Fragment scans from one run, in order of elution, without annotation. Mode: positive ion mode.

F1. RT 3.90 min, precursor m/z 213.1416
33-100%: 111.0363 / 129.0478
8-33%: 90.9028 / 92.8995 / 95.0052 / 113.0173 / 131.0272 / 131.9292 / 179.0998 / 195.1312 / 213.1419
0-8%: 84.9593 / 100.0204 / 112.0308 / 127.0311 / 128.0324 / 130.0542 / 145.0421 / 162.9901 / 180.1026

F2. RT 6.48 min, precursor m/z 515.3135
33-100%: 459.2480
8-33%: 104.1065 / 146.9815 / 313.2738 / 460.2532
0-8%: 86.0950 / 105.1124 / 121.1003 / 123.0411 / 176.9912 / 184.0683 / 212.0525 / 256.2610 / 314.2773 / 415.2253 / 479.3361

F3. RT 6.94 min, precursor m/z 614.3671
33-100%: 158.0808 / 341.3051
8-33%: 122.0605 / 140.0694 / 176.0910 / 220.0342 / 294.0751 / 342.3091 / 542.3241 / 560.3384
0-8%: 98.0591 / 99.1186 / 109.1022 / 112.0784 / 146.9832 / 159.0838 / 177.0928 / 276.0638 / 283.9601 / 343.3207 / 354.1583 / 487.2790 / 543.3251 / 561.3399 / 562.3439 / 568.2371 / 611.3441

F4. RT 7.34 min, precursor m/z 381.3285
33-100%: 381.3316
8-33%: 121.0632 / 129.0477 / 145.0434 / 363.3158
0-8%: 115.9570 / 127.0331 / 131.0242 / 146.0421 / 323.1461

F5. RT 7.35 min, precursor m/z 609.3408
33-100%: 609.3376
8-33%: 165.0885 / 607.3259
0-8%: 80.9458 / 154.0870 / 184.0736 / 435.1564

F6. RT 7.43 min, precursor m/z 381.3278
33-100%: 129.0474 / 381.3318
8-33%: 145.0412 / 363.3187
0-8%: 111.0353 / 127.0297 / 146.0392

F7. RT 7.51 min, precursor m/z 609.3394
33-100%: 609.3395
8-33%: 607.3221
0-8%: 80.9484 / 132.9856 / 158.9651 / 195.1059 / 200.9512

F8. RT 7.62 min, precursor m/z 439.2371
33-100%: 319.1934 / 337.2047
8-33%: 320.1959 / 338.2086 / 355.2123
0-8%: 109.1006 / 121.0615 / 123.0405 / 179.1032 / 191.0667 / 195.1013 / 195.8847 / 223.0936 / 237.1122 / 311.1417 / 321.2079 / 339.2088 / 377.2698 / 437.1986

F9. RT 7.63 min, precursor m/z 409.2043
33-100%: 333.1522 / 335.1671
8-33%: 170.9751 / 243.0668 / 283.1130 / 331.1365 / 334.1557 / 336.1693 / 351.1667 / 353.1792
0-8%: 123.0834 / 126.9831 / 128.9613 / 134.9721 / 137.0967 / 145.0160 / 163.0253 / 179.0721 / 181.0495 / 193.0855 / 209.0829 / 223.0914 / 284.1177 / 407.1646 / 407.2000 / 407.2396

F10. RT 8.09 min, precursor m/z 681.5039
33-100%: 325.2114
8-33%: 184.0743 / 326.2135
0-8%: 123.0417 / 137.0584 / 153.0523 / 177.0888 / 181.0848 / 182.0886 / 197.0780 / 207.0970 / 209.0807 / 209.1114 / 237.1054 / 251.0877 / 251.1224 / 271.1167 / 311.1400 / 323.1462 / 325.1577 / 327.1486 / 339.2169 / 353.1590 / 379.2796 / 411.1700 / 419.2773 / 679.4568

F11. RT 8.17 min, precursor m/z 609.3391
33-100%: 609.3395
8-33%: 200.9518 / 607.3256
0-8%: 179.1033 / 181.0811 / 201.9608 / 325.2004

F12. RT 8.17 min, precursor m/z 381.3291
33-100%: 381.3291
8-33%: 129.0484 / 145.0422 / 347.2873 / 363.3148
0-8%: 111.0367 / 127.0304 / 130.0477 / 138.0639 / 193.0828 / 209.0745 / 364.3166 / 365.2979 / 379.1822

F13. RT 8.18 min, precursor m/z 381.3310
33-100%: 129.0480 / 381.3279
8-33%: 109.1010 / 111.0366 / 127.0313 / 145.0417 / 363.3183
0-8%: 112.0367 / 113.0173 / 128.9530 / 130.0555 / 131.0435 / 348.2859 / 364.3201 / 365.2972

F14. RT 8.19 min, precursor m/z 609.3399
33-100%: 609.3416
8-33%: 607.3243
0-8%: 123.0425 / 135.0021 / 158.9646 / 179.0666 / 194.9340 / 200.9510 / 201.9557 / 237.1093

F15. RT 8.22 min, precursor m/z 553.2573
33-100%: 553.2587
8-33%: 80.9500 / 123.0408 / 216.9208 / 419.1739 / 550.6324 / 551.6321
0-8%: 158.9642 / 237.1114 / 551.2736

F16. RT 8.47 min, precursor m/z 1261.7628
33-100%: 204.0862 / 366.1393
8-33%: 186.0756 / 367.1428
0-8%: 126.0543 / 138.0547 / 144.0658 / 168.0661 / 187.0798 / 205.0894 / 368.1441 / 554.5148 / 572.5255 / 573.5303

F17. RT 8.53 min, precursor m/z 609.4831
33-100%: 327.2268
8-33%: 328.2308
0-8%: 121.0619 / 123.0408 / 140.0662 / 177.0898 / 181.0821 / 184.0734 / 209.0779 / 211.0976 / 223.0884 / 235.0940 / 249.1090 / 267.1215 / 269.1360 / 309.1635 / 329.2405 / 595.5579 / 607.3255

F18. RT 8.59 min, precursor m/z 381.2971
33-100%: 111.0366 / 127.0329 / 129.0462 / 137.0555 / 145.0457 / 167.0377 / 181.0458 / 363.3221

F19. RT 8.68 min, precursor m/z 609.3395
33-100%: 609.3399
8-33%: 200.9521
0-8%: 90.9771 / 184.0707 / 226.9499 / 251.1247 / 403.2576 / 404.9129 / 607.3219

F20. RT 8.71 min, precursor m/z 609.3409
33-100%: 609.3388
8-33%: 200.9513 / 607.3157
0-8%: 181.0835 / 226.9488 / 253.1042 / 277.1774 / 336.9316

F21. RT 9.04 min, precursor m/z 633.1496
33-100%: 633.1504
8-33%: 226.9510
0-8%: 83.0601 / 90.9763 / 158.9661 / 218.9218 / 294.8667 / 299.1031 / 301.0646 / 357.0703 / 631.0556

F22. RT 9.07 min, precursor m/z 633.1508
33-100%: 633.1515
8-33%: 158.9666 / 226.9505 / 329.1601 / 631.4506
0-8%: 80.9459 / 90.9779 / 123.0412 / 151.0371 / 177.0861 / 181.0822 / 195.0953 / 200.9508 / 311.1479 / 313.1618 / 362.9286 / 573.3563 / 631.3446

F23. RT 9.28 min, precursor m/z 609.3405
33-100%: 609.3400
8-33%: 200.9516 / 607.3240
0-8%: 90.9778 / 104.1040 / 158.9616 / 184.0741 / 201.9544 / 202.9554 / 206.8965 / 209.0788 / 216.9168 / 225.0696 / 226.9507 / 251.1263 / 263.1234 / 271.1122 / 280.8978 / 329.1600 / 336.9296 / 404.9164 / 433.2177 / 606.6035 / 607.4036

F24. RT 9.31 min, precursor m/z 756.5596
33-100%: 756.5600
0-8%: 184.0733 / 226.9520 / 352.8975

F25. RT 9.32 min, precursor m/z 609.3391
33-100%: 200.9520 / 609.3402
8-33%: 607.3191
0-8%: 90.9744 / 179.0662 / 181.0801 / 184.0719 / 209.0776 / 226.9480 / 268.9413 / 283.2637 / 336.9222 / 606.4286 / 607.3840 / 607.5322

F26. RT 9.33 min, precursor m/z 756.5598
33-100%: 756.5596
0-8%: 502.3339

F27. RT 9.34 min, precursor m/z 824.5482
33-100%: 756.5594 / 757.5618
8-33%: 758.5669
0-8%: 184.0724 / 226.9493 / 759.5653 / 778.5426 / 779.5325

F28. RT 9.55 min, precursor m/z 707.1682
33-100%: 707.1681
0-8%: 90.9754 / 158.9637 / 174.9545 / 178.0566 / 184.0706 / 195.0962 / 200.9532 / 216.9206 / 218.9220 / 223.0690 / 226.9498 / 230.9630 / 231.0593 / 232.8985 / 285.0065 / 299.0622 / 310.9229 / 336.9308 / 355.0833 / 356.0661 / 357.0724 / 361.0345 / 378.9123 / 437.1856 / 629.4616 / 671.3997 / 705.3599 / 705.4678

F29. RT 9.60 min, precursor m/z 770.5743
33-100%: 770.5734
8-33%: 226.9511 / 395.3488
0-8%: 90.9772 / 120.9658 / 123.0408 / 137.0579 / 146.9816 / 158.9636 / 174.9518 / 178.9999 / 184.0738 / 194.9969 / 195.1012 / 200.9505 / 213.0040 / 216.9238 / 250.8800 / 251.1234 / 253.1076 / 281.1042 / 294.9402 / 298.9667 / 336.9254 / 362.9252 / 368.8820 / 396.3534 / 430.9153 / 437.1972 / 502.3330 / 701.3874 / 709.5148 / 767.6327 / 767.7086 / 768.4772 / 768.5732

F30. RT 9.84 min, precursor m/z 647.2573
33-100%: 164.9207 / 232.9072
8-33%: 142.9370 / 226.9510
0-8%: 80.9468 / 90.9780 / 121.0620 / 132.9861 / 144.9396 / 158.9644 / 160.9472 / 166.9156 / 174.9487 / 181.0855 / 190.9253 / 193.0848 / 195.1036 / 197.0802 / 200.9510 / 207.0965 / 209.0768 / 216.9268 / 218.9198 / 228.1039 / 234.9040 / 235.1301 / 237.1115 / 307.1490 / 310.9286 / 378.9200 / 511.2912 / 587.5010 / 587.5588 / 644.6151 / 645.5068

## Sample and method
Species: Mus musculus
Instrument: maXis
Study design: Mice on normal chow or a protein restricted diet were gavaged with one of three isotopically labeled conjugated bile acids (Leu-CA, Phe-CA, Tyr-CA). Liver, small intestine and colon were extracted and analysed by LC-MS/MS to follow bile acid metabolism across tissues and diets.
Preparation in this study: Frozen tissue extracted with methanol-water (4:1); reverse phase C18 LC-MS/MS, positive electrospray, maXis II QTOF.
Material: small intestine
Method: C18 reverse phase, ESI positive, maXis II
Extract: methanol-water (4:1)
Sex: female
Latitude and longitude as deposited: 32.88 N, 117.23 W
Treatment: gavage of labeled Leu-CA
Medium: normal chow
Project: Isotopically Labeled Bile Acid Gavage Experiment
